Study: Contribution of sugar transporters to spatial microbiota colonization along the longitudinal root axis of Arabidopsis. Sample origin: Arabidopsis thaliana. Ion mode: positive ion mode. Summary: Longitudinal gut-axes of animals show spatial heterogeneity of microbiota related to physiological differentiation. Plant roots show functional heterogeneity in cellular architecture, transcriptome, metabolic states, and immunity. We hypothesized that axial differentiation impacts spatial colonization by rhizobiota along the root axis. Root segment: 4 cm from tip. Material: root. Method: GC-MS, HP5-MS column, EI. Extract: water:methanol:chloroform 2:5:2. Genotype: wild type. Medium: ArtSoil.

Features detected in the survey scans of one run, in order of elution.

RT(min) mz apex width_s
13.04 146.063 3.3e3 4
13.05 131.082 3.0e3 2
13.07 117.071 1.0e4 2
13.07 127.028 3.9e3 4
13.08 133.046 3.5e3 2
13.09 147.173 4.0e3 8
13.12 159.066 1.1e4 2
13.12 80.012 3.0e3 2
13.13 153.044 2.7e4 2
13.13 185.069 2.4e4 2
13.13 63.023 2.3e4 2
13.13 78.036 1.9e4 2
13.13 142.053 1.6e4 2
13.13 144.045 1.5e4 2
13.13 143.058 1.5e4 2
13.13 62.015 1.4e4 2
13.13 114.038 1.2e4 2
13.13 90.042 1.2e4 2
13.13 145.052 1.1e4 2
13.13 115.043 1.1e4 2
13.13 99.020 1.0e4 2
13.13 113.038 7.6e3 2
13.13 61.009 7.2e3 3
13.13 278.143 7.1e3 2
13.13 64.023 7.0e3 2
13.13 93.040 6.8e3 2
13.13 170.057 5.0e3 1
13.13 134.045 4.1e3 3
13.13 86.015 4.0e3 2
13.13 132.042 3.2e3 3
13.13 191.088 2.1e4 2
13.13 160.074 2.1e4 2
13.13 243.120 2.0e4 2
13.13 131.035 2.0e4 2
13.13 131.066 1.3e4 2
13.13 88.026 1.2e4 2
13.13 126.032 9.8e3 2
13.13 140.049 9.3e3 2
13.13 87.022 9.0e3 2
13.13 158.064 8.4e3 2
13.13 221.084 8.0e3 2
13.13 119.061 6.0e3 2
13.13 65.037 5.4e3 2
13.13 291.124 5.3e3 2
13.13 98.015 4.0e3 2
13.13 81.033 3.4e3 2
13.13 72.038 3.4e3 2
13.13 277.144 2.4e4 2
13.13 206.105 1.8e4 2
13.13 203.090 1.3e4 2
13.13 317.139 1.3e4 2
13.13 229.106 9.6e3 2
13.13 104.053 8.4e3 2
13.13 422.212 8.3e3 2
13.13 207.102 7.6e3 2
13.13 306.145 6.4e3 2
13.13 150.051 4.8e3 2
13.13 395.187 4.3e3 2
13.13 175.058 3.9e3 2
13.13 279.141 3.8e3 2
13.13 105.050 3.8e3 2
13.13 151.040 3.3e3 2
13.14 305.139 3.7e3 2
13.15 174.111 2.2e4 2
13.19 651.137 5.0e3 2
13.19 474.996 4.1e3 2
13.19 355.067 3.2e3 1
13.20 221.081 7.0e3 2
13.20 400.980 4.2e3 1
13.20 652.138 3.9e3 2
13.20 281.048 3.0e3 3
13.20 475.002 3.1e3 2
13.21 131.034 6.7e3 2
13.23 302.121 8.2e3 2
13.23 217.104 5.3e3 2
13.23 392.169 1.2e4 2
13.23 89.041 7.9e3 2
13.26 295.078 1.2e4 2
13.26 279.047 4.8e3 2
13.27 305.137 4.9e3 2
13.29 205.105 1.2e4 2
13.29 117.035 6.8e3 2
13.29 395.179 3.0e3 2
13.29 217.071 2.3e4 2
13.29 394.180 6.7e3 2
13.29 189.075 4.7e3 2
13.29 333.134 3.8e3 2
13.29 319.152 3.2e3 2
13.30 117.070 6.9e3 4
13.30 116.063 3.2e3 2
13.36 349.163 6.2e3 3
13.36 69.029 4.5e3 3
13.36 231.116 3.2e3 1
13.37 259.114 6.5e3 3
13.37 72.038 6.4e3 2
13.38 188.091 2.3e4 2
13.38 100.020 2.0e4 2
13.38 99.036 1.6e4 2
13.38 84.027 1.1e4 2
13.38 198.051 9.1e3 2
13.38 214.081 6.5e3 2
13.38 242.086 4.7e3 2
13.38 174.073 4.3e3 1
13.38 127.029 4.3e3 2
13.38 141.038 4.2e3 2
13.38 356.146 3.9e3 2
13.38 86.006 3.1e3 2
13.38 157.064 1.5e4 2
13.38 130.055 9.2e3 2
13.38 187.098 8.3e3 2
13.38 71.990 5.3e3 2
13.38 102.049 5.0e3 2
13.38 226.080 4.2e3 2
13.38 132.035 3.8e3 4
13.39 129.070 1.4e4 3
13.39 129.036 9.7e3 1
13.39 511.215 8.1e3 2
13.39 306.141 5.2e3 2
13.39 205.105 2.8e4 2
13.39 307.153 2.3e4 2
13.39 103.056 2.1e4 2
13.39 319.151 1.6e4 2
13.39 218.099 1.6e4 2
13.39 117.036 1.5e4 2
13.39 393.172 1.1e4 2
13.39 221.082 1.0e4 2
13.39 191.088 1.0e4 3
13.39 143.051 8.7e3 2
13.39 305.135 8.2e3 2
13.39 219.093 7.3e3 2
13.39 277.143 7.1e3 2
13.39 347.148 5.8e3 2
13.39 257.099 5.1e3 3
13.39 421.167 5.1e3 2
13.39 394.178 1.8e4 2
13.39 133.046 9.1e3 1
13.39 207.031 4.9e3 4
13.39 204.095 3.7e3 2
13.39 231.096 3.5e3 1
13.39 232.094 3.4e3 2
13.39 331.118 3.4e3 2
13.40 266.078 4.4e3 1
13.41 315.098 1.4e4 2
13.41 370.117 8.1e3 2
13.41 373.087 3.4e3 2
13.41 256.069 3.2e3 2
13.41 328.108 3.0e3 2
13.41 445.142 1.1e4 1
13.41 370.115 8.0e3 2
13.41 211.000 6.3e3 2
13.41 387.138 5.1e3 1
13.41 314.089 3.4e3 2
13.41 241.046 3.4e3 2
13.43 392.169 1.6e4 2
13.43 302.121 1.5e4 2
13.43 173.108 1.0e4 2
13.43 128.086 7.7e3 1
13.43 276.105 4.3e3 2
13.43 142.066 3.8e3 1
13.43 140.057 3.2e3 3
13.43 245.146 2.8e4 1
13.43 139.066 1.1e4 2
13.43 116.052 7.2e3 2
13.43 145.089 5.7e3 1
13.43 84.043 5.5e3 3
13.43 114.071 4.6e3 2
13.43 301.153 3.9e3 2
13.43 188.090 3.9e3 2
13.43 348.158 3.8e3 1
13.44 229.115 1.2e4 2
13.44 83.059 5.2e3 3
13.45 230.108 1.1e4 3
13.45 72.038 9.5e3 2
13.45 185.058 4.1e3 2
13.45 65.038 3.6e3 2
13.45 181.066 3.0e3 2
13.45 113.041 2.9e4 1
13.45 318.144 2.8e4 1
13.45 221.081 2.6e4 1
13.45 117.035 2.4e4 1
13.45 231.086 2.4e4 1
13.45 103.056 2.2e4 2
13.45 331.146 2.2e4 1
13.45 255.084 2.2e4 1
13.45 204.094 2.0e4 1
13.45 435.182 2.0e4 1
13.45 189.076 1.9e4 2
13.45 150.049 1.9e4 2
13.45 319.134 1.8e4 1
13.45 155.053 1.8e4 2
13.45 215.089 1.7e4 1
13.45 159.065 1.7e4 1
13.45 291.122 1.7e4 1
13.45 89.041 1.6e4 3
13.45 151.034 1.6e4 1
13.45 271.113 1.6e4 1
13.45 81.033 1.5e4 1
13.45 360.156 1.5e4 2
13.45 205.098 1.5e4 1
13.45 177.073 1.2e4 1
